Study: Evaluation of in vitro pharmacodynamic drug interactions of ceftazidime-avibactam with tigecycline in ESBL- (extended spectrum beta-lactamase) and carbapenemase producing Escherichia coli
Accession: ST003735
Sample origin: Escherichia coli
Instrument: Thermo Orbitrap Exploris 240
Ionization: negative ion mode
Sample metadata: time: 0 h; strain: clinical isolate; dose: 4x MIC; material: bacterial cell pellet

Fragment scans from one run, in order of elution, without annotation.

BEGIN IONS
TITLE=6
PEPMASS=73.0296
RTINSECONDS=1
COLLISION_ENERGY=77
49.953 6
73.030 999
END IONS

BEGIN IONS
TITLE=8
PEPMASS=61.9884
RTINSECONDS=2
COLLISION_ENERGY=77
45.994 62
61.988 999
END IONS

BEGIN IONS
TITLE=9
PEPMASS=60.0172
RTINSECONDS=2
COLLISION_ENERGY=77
59.985 11
60.017 999
END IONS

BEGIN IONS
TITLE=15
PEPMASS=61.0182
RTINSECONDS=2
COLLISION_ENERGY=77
60.993 9
61.018 999
END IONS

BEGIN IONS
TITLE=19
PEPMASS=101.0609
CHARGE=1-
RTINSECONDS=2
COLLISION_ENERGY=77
54.613 36
101.061 999
END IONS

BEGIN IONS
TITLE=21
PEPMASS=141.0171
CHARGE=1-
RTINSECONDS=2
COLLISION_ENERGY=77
43.637 33
46.953 29
47.773 24
59.014 999
76.899 26
80.836 22
END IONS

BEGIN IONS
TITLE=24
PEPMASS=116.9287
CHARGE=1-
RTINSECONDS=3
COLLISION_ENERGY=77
90.010 106
99.926 278
116.929 999
END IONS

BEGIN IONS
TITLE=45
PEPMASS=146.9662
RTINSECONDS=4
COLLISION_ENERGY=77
47.481 49
55.817 50
61.989 999
94.894 53
END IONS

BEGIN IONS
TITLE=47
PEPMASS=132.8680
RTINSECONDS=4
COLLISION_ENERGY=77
52.911 48
65.015 191
106.041 87
132.868 999
END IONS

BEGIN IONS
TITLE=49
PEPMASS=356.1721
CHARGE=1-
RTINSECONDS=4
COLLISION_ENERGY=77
55.963 844
58.846 895
62.129 841
62.693 821
105.761 928
191.482 999
END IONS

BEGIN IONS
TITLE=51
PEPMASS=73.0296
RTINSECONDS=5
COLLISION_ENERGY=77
62.908 5
73.030 999
END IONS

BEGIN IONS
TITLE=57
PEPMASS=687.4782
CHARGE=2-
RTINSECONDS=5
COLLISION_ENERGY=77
152.996 227
185.520 165
234.434 201
253.217 739
254.222 280
255.233 999
281.249 639
422.770 167
497.191 239
805.128 198
END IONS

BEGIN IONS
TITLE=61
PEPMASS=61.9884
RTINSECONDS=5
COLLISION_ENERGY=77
45.994 83
61.988 999
END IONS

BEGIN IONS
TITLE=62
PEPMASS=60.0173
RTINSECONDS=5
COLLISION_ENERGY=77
59.985 15
60.017 999
END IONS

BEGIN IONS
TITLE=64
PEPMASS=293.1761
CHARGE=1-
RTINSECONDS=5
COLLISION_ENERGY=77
71.014 51
96.960 44
148.053 24
192.117 57
193.161 33
220.147 544
220.174 26
221.155 999
236.106 587
274.882 29
293.180 40
END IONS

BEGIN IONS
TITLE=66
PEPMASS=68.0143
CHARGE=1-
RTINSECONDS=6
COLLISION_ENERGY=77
50.004 999
68.014 764
END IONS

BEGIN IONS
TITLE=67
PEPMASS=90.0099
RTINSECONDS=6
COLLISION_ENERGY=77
77.293 108
90.010 999
END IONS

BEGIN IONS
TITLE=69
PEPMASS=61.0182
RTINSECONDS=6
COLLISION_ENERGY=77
60.993 16
61.018 999
END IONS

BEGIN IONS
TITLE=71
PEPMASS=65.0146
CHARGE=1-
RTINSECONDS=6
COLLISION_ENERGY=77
64.007 13
65.015 999
END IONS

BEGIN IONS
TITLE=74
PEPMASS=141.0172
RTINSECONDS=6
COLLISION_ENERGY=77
49.131 21
56.448 23
57.754 20
59.014 999
94.897 27
117.891 22
END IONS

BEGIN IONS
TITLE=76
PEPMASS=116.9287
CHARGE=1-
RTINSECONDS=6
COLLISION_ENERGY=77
99.926 345
116.929 999
END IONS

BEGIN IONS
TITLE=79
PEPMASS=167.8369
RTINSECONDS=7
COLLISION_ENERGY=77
51.285 57
79.632 69
115.290 54
132.868 999
167.837 102
END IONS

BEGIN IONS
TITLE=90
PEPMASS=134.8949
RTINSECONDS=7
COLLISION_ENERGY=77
99.926 107
108.906 47
134.895 999
END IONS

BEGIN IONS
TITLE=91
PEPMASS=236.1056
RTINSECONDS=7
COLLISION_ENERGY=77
50.007 234
111.021 266
177.093 615
192.116 860
236.106 999
END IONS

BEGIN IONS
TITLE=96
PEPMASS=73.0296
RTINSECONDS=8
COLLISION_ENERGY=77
73.030 999
END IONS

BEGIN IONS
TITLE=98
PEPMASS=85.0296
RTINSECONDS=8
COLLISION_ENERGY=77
85.030 999
END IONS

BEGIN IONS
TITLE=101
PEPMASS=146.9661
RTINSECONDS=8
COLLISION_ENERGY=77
45.994 67
61.989 999
65.660 44
92.637 49
93.293 47
140.286 47
141.869 51
END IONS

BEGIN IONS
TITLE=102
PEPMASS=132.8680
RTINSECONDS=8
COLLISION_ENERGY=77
41.015 49
55.998 42
65.015 51
132.868 999
END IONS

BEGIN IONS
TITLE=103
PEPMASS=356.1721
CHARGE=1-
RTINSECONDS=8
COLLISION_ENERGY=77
61.939 999
76.000 835
81.425 917
86.925 970
118.456 888
205.587 907
END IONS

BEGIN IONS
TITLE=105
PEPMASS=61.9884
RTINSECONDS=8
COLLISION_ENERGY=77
45.994 61
61.988 999
END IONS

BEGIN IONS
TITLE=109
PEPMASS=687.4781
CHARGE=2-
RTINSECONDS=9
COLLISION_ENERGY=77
152.997 240
153.327 283
199.454 220
217.585 255
236.569 257
253.219 999
255.233 952
281.249 656
331.589 255
END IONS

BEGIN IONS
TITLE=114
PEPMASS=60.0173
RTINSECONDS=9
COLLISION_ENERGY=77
59.985 13
60.017 999
END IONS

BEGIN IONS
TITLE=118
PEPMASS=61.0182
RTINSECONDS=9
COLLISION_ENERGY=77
49.032 5
49.923 5
61.018 999
END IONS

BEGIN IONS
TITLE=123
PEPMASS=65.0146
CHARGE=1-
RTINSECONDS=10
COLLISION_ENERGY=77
64.007 20
65.015 999
END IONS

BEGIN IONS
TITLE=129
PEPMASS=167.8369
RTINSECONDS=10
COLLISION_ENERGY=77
74.342 44
90.788 36
123.475 39
132.030 54
132.868 999
167.837 114
END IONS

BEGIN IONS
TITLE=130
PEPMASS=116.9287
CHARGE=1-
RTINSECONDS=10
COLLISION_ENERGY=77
54.732 17
78.578 20
99.926 370
116.929 999
END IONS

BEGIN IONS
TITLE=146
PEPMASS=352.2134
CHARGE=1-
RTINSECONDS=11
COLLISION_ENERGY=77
100.997 623
179.061 721
221.156 884
232.999 716
235.123 999
241.008 757
END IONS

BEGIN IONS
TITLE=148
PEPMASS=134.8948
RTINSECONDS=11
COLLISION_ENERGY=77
40.811 49
44.898 44
68.488 56
79.336 45
99.926 133
115.580 50
134.895 999
END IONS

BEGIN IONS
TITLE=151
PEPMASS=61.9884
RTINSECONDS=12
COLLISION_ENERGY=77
45.994 85
61.988 999
END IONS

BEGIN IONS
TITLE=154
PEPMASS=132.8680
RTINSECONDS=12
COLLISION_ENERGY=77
65.015 127
106.041 56
132.868 999
END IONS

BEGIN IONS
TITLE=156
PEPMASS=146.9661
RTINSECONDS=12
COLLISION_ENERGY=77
61.988 999
65.015 76
105.046 93
106.041 50
END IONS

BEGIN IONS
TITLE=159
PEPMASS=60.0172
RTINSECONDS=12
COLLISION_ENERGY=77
59.985 12
60.017 999
END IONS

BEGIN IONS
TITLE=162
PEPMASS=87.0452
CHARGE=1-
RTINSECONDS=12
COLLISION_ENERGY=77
52.547 133
87.045 999
END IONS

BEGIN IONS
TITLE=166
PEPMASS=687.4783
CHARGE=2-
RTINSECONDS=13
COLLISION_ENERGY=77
149.090 216
152.996 229
181.541 208
253.218 999
254.751 223
255.233 983
281.249 730
457.329 234
500.738 203
553.208 231
END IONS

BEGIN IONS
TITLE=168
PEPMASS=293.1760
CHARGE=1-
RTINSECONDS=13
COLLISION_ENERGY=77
71.014 60
96.960 36
192.116 59
193.159 23
218.094 32
220.147 460
221.155 999
236.106 591
274.882 40
293.179 52
END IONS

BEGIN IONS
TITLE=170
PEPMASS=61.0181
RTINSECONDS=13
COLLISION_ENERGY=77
60.993 10
61.018 999
END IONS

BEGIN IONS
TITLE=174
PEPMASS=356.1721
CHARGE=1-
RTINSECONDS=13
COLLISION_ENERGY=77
53.028 863
54.990 873
107.639 847
114.953 824
132.533 999
144.197 896
END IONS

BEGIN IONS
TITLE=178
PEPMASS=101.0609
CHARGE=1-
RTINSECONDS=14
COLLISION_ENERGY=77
52.476 33
101.061 999
END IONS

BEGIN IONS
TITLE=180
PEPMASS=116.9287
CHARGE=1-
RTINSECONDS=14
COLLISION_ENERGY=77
47.964 22
73.030 19
90.010 24
95.121 20
99.926 376
116.929 999
END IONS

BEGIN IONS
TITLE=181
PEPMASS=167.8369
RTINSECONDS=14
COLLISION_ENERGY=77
44.424 50
65.711 51
92.893 48
132.868 999
161.567 51
167.837 125
END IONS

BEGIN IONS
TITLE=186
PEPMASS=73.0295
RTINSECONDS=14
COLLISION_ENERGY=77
73.030 999
END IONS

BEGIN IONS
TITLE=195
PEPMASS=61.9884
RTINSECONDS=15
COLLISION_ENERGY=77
45.994 69
61.988 999
END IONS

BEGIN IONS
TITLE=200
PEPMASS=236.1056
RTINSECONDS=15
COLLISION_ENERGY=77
161.916 275
177.092 600
192.116 774
218.094 306
236.106 999
END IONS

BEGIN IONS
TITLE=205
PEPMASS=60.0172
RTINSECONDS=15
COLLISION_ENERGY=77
59.014 5
59.985 11
60.017 999
END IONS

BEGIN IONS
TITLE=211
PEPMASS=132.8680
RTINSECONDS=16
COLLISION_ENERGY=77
65.014 220
91.031 72
106.041 111
132.868 999
END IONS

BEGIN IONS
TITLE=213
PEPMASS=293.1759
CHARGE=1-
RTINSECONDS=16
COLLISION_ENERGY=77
71.014 57
96.961 44
192.117 48
193.160 29
220.147 503
221.155 999
236.074 20
236.106 682
274.882 43
293.179 65
END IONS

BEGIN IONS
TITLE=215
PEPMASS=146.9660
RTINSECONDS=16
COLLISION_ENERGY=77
46.301 44
61.988 999
90.471 56
END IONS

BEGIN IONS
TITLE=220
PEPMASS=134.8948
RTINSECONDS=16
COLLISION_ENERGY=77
50.506 54
86.196 54
88.575 55
92.324 57
99.926 144
104.257 57
134.895 999
END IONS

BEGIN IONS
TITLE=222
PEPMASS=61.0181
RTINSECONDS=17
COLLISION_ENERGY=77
60.993 11
61.018 999
END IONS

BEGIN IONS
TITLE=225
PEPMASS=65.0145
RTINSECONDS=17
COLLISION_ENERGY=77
64.007 30
65.015 999
END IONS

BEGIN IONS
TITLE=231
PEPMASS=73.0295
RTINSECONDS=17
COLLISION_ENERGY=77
73.030 999
END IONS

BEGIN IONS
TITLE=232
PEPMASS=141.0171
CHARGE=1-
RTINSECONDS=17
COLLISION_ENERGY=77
40.914 21
59.014 999
126.105 22
END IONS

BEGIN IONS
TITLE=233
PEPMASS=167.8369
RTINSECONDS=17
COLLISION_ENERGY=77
42.414 41
51.806 47
67.120 38
72.489 39
99.875 36
132.868 999
167.837 111
END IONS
